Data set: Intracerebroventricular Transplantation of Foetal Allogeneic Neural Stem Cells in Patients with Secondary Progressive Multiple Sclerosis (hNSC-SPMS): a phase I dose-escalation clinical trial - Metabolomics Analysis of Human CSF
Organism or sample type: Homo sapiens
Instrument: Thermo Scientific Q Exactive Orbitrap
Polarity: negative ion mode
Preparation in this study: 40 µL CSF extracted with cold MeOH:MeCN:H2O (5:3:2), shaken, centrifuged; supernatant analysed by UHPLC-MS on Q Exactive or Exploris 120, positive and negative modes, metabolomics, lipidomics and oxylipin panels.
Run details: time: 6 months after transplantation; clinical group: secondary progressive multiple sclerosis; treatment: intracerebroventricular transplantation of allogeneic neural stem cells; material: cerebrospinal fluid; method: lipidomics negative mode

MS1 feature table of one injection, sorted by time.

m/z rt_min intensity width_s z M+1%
210.066 4.79 7.9e3 4 - -
525.133 4.79 7.4e3 6 - -
267.197 4.79 7.1e3 3 - -
243.053 4.79 7.1e3 8 - -
207.088 4.79 6.7e3 4 - -
489.023 4.79 6.5e3 4 - -
396.972 4.79 5.9e3 4 - -
523.080 4.80 5.3e4 6 1 35
583.102 4.80 9.0e3 4 - -
438.827 4.80 8.5e3 14 - -
280.167 4.80 7.6e3 2 - -
450.980 4.80 7.3e3 4 - -
287.010 4.80 6.6e3 3 - -
215.165 4.80 6.3e3 10 - -
317.072 4.80 5.9e3 3 - -
277.156 4.80 5.3e3 5 - -
410.987 4.80 1.9e4 10 - -
611.133 4.80 1.0e4 6 - -
597.100 4.80 9.7e3 11 - -
520.104 4.80 7.7e3 5 - -
656.160 4.80 7.6e3 2 - -
243.160 4.80 7.5e3 18 - -
235.109 4.80 6.9e3 10 - -
674.129 4.80 6.8e3 5 - -
491.090 4.80 6.6e3 2 - -
282.995 4.80 6.6e3 5 - -
671.100 4.81 5.3e4 7 1 58
434.949 4.81 1.0e4 10 - -
283.228 4.81 9.9e3 14 - -
232.061 4.81 9.8e3 12 - -
213.113 4.81 7.8e3 10 - -
202.144 4.81 7.5e3 8 - -
729.178 4.81 7.3e3 2 - -
730.178 4.81 6.4e3 3 - -
222.678 4.82 8.9e3 6 - -
270.979 4.82 8.2e3 8 - -
267.233 4.83 9.7e3 10 - -
427.019 4.83 8.3e3 7 - -
272.151 4.83 7.6e3 7 - -
505.051 4.83 7.4e3 8 - -
377.004 4.83 7.4e3 2 - -
167.118 4.83 6.8e3 8 - -
449.044 4.83 2.4e4 8 1 41
449.098 4.83 1.0e4 13 - -
473.218 4.83 8.9e3 13 - -
299.259 4.83 7.5e3 9 - -
203.029 4.83 6.3e3 5 - -
165.018 4.83 6.1e3 4 - -
433.067 4.84 8.3e3 14 - -
282.252 4.84 7.7e3 5 - -
240.124 4.84 7.2e3 9 - -
301.006 4.84 7.2e3 9 - -
232.965 4.84 6.2e3 4 - -
310.935 4.85 9.5e3 10 - -
242.061 4.85 8.1e3 5 - -
389.291 4.85 2.5e4 9 - -
136.039 4.85 7.2e3 3 - -
291.008 4.85 6.6e3 5 - -
180.066 4.85 6.4e3 4 - -
191.107 4.85 6.1e3 5 - -
331.959 4.86 9.0e3 7 - -
247.054 4.86 7.3e3 7 - -
150.988 4.87 9.1e3 12 - -
264.182 4.87 8.2e3 7 - -
212.849 4.87 6.1e3 4 - -
159.938 4.87 5.7e3 4 - -
368.977 4.87 8.5e3 6 - -
176.894 4.87 6.5e3 3 - -
164.888 4.87 6.0e3 4 - -
225.149 4.88 8.0e3 13 - -
274.863 4.88 5.8e3 4 - -
221.025 4.89 9.4e3 11 - -
205.007 4.91 6.9e3 5 - -
272.883 4.92 7.5e3 7 - -
201.149 4.92 7.4e3 3 - -
743.193 4.92 4.7e3 3 - -
221.093 4.92 6.3e3 3 - -
182.101 4.92 4.8e3 4 - -
277.156 4.93 7.8e3 3 - -
327.193 4.93 7.5e3 3 - -
294.182 4.93 6.2e3 3 - -
155.070 4.94 8.7e3 13 - -
207.088 4.94 6.9e3 3 - -
364.961 4.94 8.7e3 10 - -
202.029 4.95 1.0e4 4 - -
313.177 4.97 7.6e3 2 - -
